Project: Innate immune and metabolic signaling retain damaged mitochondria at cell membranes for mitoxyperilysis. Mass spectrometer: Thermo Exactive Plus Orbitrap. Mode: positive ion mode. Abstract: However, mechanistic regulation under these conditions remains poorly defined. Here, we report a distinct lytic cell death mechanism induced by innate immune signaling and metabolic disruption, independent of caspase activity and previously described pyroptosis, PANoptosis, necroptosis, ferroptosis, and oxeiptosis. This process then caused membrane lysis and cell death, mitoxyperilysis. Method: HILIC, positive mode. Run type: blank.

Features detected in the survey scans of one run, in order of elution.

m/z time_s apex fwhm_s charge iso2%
269.1210 1000 1.8e5 57 - -
88.0756 1000 9.8e4 41 - -
739.9713 1000 7.6e4 16 - -
104.9639 1002 4.9e5 23 - -
882.9815 1002 3.1e5 18 - -
319.2597 1002 2.3e5 16 - -
556.0075 1002 2.0e5 23 - -
237.1092 1002 1.9e5 70 - -
575.9655 1002 1.8e5 18 - -
702.9718 1002 1.8e5 20 - -
631.0019 1002 9.7e4 20 - -
722.0184 1002 8.7e4 18 - -
847.0262 1005 2.1e5 11 - -
253.9736 1007 3.5e5 11 - -
209.0781 1007 2.3e5 27 - -
105.0039 1007 2.2e5 66 - -
170.0963 1007 8.5e4 14 - -
441.2965 1009 1.6e6 172 1 -
91.6215 1009 8.1e5 18 - -
84.1235 1009 3.1e5 64 - -
96.3075 1009 1.6e5 59 - -
147.0221 1009 1.1e5 30 - -
415.0373 1009 1.1e5 16 - -
105.7974 1009 8.4e4 11 - -
90.6390 1012 3.2e5 14 - -
719.4784 1012 3.1e5 9 - -
649.9915 1012 2.5e5 9 - -
515.3158 1012 2.2e5 14 - -
185.1426 1012 1.8e5 14 - -
637.4754 1014 3.7e5 16 - -
239.0885 1014 2.8e5 11 - -
514.7003 1014 2.3e5 52 - -
513.9709 1014 2.2e5 16 - -
760.4779 1014 1.8e5 30 - -
374.9620 1014 1.8e5 64 - -
878.0124 1014 1.8e5 16 - -
146.9802 1014 8.0e4 23 - -
193.1309 1016 1.5e6 181 - -
759.9776 1016 6.1e5 20 - -
585.4839 1016 4.3e5 43 - -
307.2234 1016 4.0e5 109 - -
199.0938 1016 2.7e5 25 - -
221.1144 1016 2.2e5 11 - -
235.1301 1016 2.0e5 30 - -
157.0834 1016 2.0e5 25 - -
854.9721 1016 1.7e5 27 - -
228.9832 1016 8.5e4 20 - -
713.0045 1018 4.9e5 32 - -
155.9740 1018 4.7e5 16 - -
554.9715 1018 4.4e5 20 - -
157.9745 1018 4.3e5 14 - -
185.1815 1018 4.2e5 64 - -
360.9560 1018 4.1e5 34 - -
199.0011 1018 3.9e5 16 - -
690.9667 1018 3.6e5 18 - -
544.4829 1018 3.3e5 34 - -
99.5121 1018 3.0e5 23 - -
672.0041 1018 2.9e5 23 - -
688.9673 1018 2.8e5 23 - -
359.9592 1018 2.7e5 25 - -
827.9926 1018 2.4e5 43 - -
575.0096 1018 2.3e5 11 - -
110.0199 1018 2.2e5 16 - -
441.9625 1018 1.9e5 7 - -
837.0112 1018 1.9e5 14 - -
159.9699 1018 1.7e5 29 - -
769.9720 1018 1.4e5 9 - -
610.9601 1018 1.1e5 25 - -
605.9683 1018 1.1e5 23 - -
200.9964 1018 1.0e5 20 - -
139.9877 1018 9.3e4 16 - -
526.9629 1021 6.6e5 30 - -
280.9533 1021 5.3e5 14 - -
800.9788 1021 4.1e5 34 - -
608.9659 1021 3.9e5 16 - -
444.9594 1021 3.7e5 32 - -
678.4755 1021 3.6e5 11 - -
772.9695 1021 3.4e5 14 - -
98.5119 1021 3.2e5 27 - -
251.0317 1021 3.1e5 20 - -
111.0201 1021 3.0e5 9 - -
528.9584 1021 2.7e5 23 - -
596.4745 1021 2.7e5 50 - -
154.9772 1021 2.3e5 43 - -
282.9488 1021 2.2e5 23 - -
104.9815 1021 1.3e5 18 - -
146.0187 1023 1.7e6 20 - -
186.9279 1023 3.2e5 32 - -
626.4852 1023 2.7e5 27 - -
745.9901 1023 2.7e5 14 - -
447.0192 1023 2.6e5 32 - -
364.9515 1023 2.5e5 25 - -
796.0100 1023 1.8e5 18 - -
269.1207 1023 1.6e5 41 - -
197.0006 1023 1.1e5 23 - -
185.1446 1023 1.0e5 23 - -
844.5200 1025 8.8e5 150 - -
872.9951 1025 7.9e5 20 - -
268.8809 1025 7.6e5 18 - -
831.4952 1025 7.0e5 25 2 -
790.4920 1025 5.9e5 41 2 -
708.4901 1025 5.4e5 18 2 -
104.9639 1025 4.5e5 32 - -
529.0226 1025 3.6e5 86 - -
265.1404 1025 1.9e5 45 - -
638.5119 1027 1.3e6 116 - -
819.9766 1027 1.0e6 9 - -
162.9507 1027 1.0e6 9 - -
245.9567 1027 8.5e5 11 - -
409.9626 1027 7.6e5 9 - -
328.9531 1027 7.1e5 11 - -
655.9710 1027 7.1e5 9 - -
749.4915 1027 6.2e5 11 2 -
667.9882 1027 2.5e5 9 - -
493.9632 1027 2.3e5 16 - -
411.9593 1027 2.0e5 18 - -
76.4788 1027 2.0e5 27 - -
91.6218 1030 8.4e5 34 - -
257.1718 1030 3.7e5 16 - -
239.1613 1030 3.6e5 45 - -
237.1456 1030 3.5e5 36 - -
585.9848 1030 1.9e5 18 - -
269.1137 1032 8.1e5 16 - -
89.0596 1032 7.4e5 80 - -
105.0205 1032 5.0e5 52 - -
82.0262 1032 2.9e5 36 - -
84.1234 1032 2.7e5 14 - -
433.2404 1032 2.4e5 107 - -
456.3158 1032 2.2e5 14 - -
89.9685 1034 1.6e5 20 - -
765.0232 1034 8.0e4 41 - -
841.9798 1037 3.4e5 59 - -
187.0618 1037 3.1e5 23 - -
185.0874 1037 2.2e5 14 - -
223.1300 1037 2.0e5 48 - -
269.0411 1039 2.7e5 36 - -
104.9806 1039 2.1e5 41 - -
179.1040 1039 1.0e5 23 - -
90.6390 1041 3.0e5 30 - -
188.1221 1041 2.0e5 16 - -
185.0893 1041 9.9e4 34 - -
68.0231 1041 7.9e4 23 - -
269.0607 1041 7.7e4 23 - -
89.0596 1043 1.0e6 11 - -
680.5148 1043 3.9e5 25 - -
269.0489 1043 1.7e5 9 - -
415.0372 1043 1.1e5 39 - -
193.1198 1043 9.5e4 50 - -
293.2441 1046 3.8e5 20 - -
185.0487 1046 3.6e5 27 - -
886.0230 1046 3.5e5 23 - -
237.1456 1046 3.2e5 25 - -
663.9866 1046 2.1e5 18 - -
235.1301 1046 1.0e5 16 - -
228.0215 1046 9.7e4 64 - -
365.1041 1048 4.2e5 7 - -
186.9282 1048 3.2e5 23 - -
432.7674 1048 2.4e5 52 - -
268.8737 1048 1.9e5 45 - -
626.9859 1050 2.4e5 32 - -
832.4944 1050 2.2e5 25 - -
147.0221 1050 8.6e4 14 - -
655.9707 1055 3.7e5 23 - -
187.0627 1055 3.3e5 36 - -
201.0109 1055 8.9e4 25 - -
523.9655 1055 8.7e4 14 - -
91.6215 1057 7.4e5 25 - -
268.9502 1057 3.5e5 30 - -
104.9807 1057 2.1e5 25 - -
739.9711 1057 1.8e5 16 - -
76.4788 1057 1.8e5 23 - -
253.9737 1059 3.9e5 30 - -
104.9808 1059 2.4e5 32 - -
556.0077 1059 2.3e5 32 - -
791.4932 1059 1.6e5 27 - -
186.9675 1059 1.1e5 82 - -
62.9815 1062 8.9e4 50 - -
656.9645 1064 7.8e5 27 - -
819.9766 1064 5.3e5 16 - -
573.9687 1064 3.9e5 20 - -
499.9826 1064 3.8e5 57 - -
247.9538 1064 2.3e5 23 - -
104.9641 1066 4.5e5 45 - -
667.9876 1066 3.4e5 16 - -
185.0491 1066 2.7e5 48 - -
420.3182 1066 2.1e5 16 - -
188.1221 1066 9.3e4 27 - -
60.0446 1068 7.3e5 20 - -
795.5083 1068 3.2e5 23 - -
185.1816 1068 2.5e5 20 - -
713.5074 1068 2.0e5 20 - -
187.0620 1071 3.5e5 70 - -
239.1613 1071 3.4e5 9 - -
268.8788 1071 2.7e5 14 - -
319.2598 1071 2.1e5 20 - -
827.9927 1071 1.6e5 9 - -
268.9322 1073 1.8e5 23 - -
268.9432 1073 1.7e5 11 - -
597.5111 1075 5.1e5 11 - -
419.9915 1075 3.3e5 16 - -
